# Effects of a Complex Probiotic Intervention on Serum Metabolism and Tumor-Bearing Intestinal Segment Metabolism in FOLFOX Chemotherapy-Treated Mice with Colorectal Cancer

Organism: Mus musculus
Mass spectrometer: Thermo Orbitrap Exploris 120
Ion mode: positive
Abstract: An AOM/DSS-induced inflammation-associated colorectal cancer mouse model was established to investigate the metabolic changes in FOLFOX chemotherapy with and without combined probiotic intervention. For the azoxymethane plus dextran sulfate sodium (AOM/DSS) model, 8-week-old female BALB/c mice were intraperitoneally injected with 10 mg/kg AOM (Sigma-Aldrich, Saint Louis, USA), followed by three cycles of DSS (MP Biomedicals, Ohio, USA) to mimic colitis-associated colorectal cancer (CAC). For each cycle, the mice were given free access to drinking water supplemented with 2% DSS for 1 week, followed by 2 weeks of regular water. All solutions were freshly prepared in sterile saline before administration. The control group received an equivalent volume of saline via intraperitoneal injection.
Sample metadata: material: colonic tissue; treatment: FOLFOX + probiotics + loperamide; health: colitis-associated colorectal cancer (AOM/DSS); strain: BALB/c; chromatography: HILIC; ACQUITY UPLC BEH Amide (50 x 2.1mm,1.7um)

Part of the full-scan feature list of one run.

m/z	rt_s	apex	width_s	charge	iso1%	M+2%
134.045	230	2.5e6	7	-	-	-
384.115	230	2.0e6	3	-	-	-
134.081	230	1.8e6	3	-	-	-
314.171	230	1.0e6	9	-	-	-
269.150	230	6.4e5	3	-	-	-
355.010	230	4.9e5	4	-	-	-
231.098	230	3.5e5	4	-	-	-
88.039	230	3.0e5	7	-	-	-
349.002	230	2.8e5	5	-	-	-
325.176	230	2.8e5	4	-	-	-
424.069	230	2.5e5	10	-	-	-
370.985	230	2.5e5	4	-	-	-
98.060	230	2.4e5	3	-	-	-
102.128	230	2.2e5	51	-	-	-
271.165	230	2.9e6	3	-	-	-
199.990	230	6.9e5	7	-	-	-
246.134	230	6.7e5	3	-	-	-
357.213	230	4.0e5	3	-	-	-
740.877	230	3.5e5	3	-	-	-
416.225	230	3.0e5	3	-	-	-
408.095	230	2.9e5	10	-	-	-
257.125	230	2.8e5	14	-	-	-
299.160	231	1.8e6	4	1	12	-
162.076	231	1.3e6	3	-	-	-
324.097	231	9.3e5	3	-	-	-
91.050	231	7.5e5	26	-	-	-
303.130	231	6.9e5	3	-	-	-
487.263	231	6.1e5	3	-	-	-
218.125	231	5.7e5	3	-	-	-
258.144	231	5.0e5	3	-	-	-
175.109	231	3.9e5	10	-	-	-
215.964	231	3.2e5	8	-	-	-
178.993	231	3.2e5	8	-	-	-
158.081	231	2.3e5	5	-	-	-
331.209	232	2.9e6	4	1	12	7
430.205	232	1.7e6	3	1	17	-
220.118	232	1.4e6	3	-	-	-
89.107	232	1.0e6	15	-	-	-
266.123	232	9.9e5	8	1	11	-
280.035	232	7.9e5	3	-	-	-
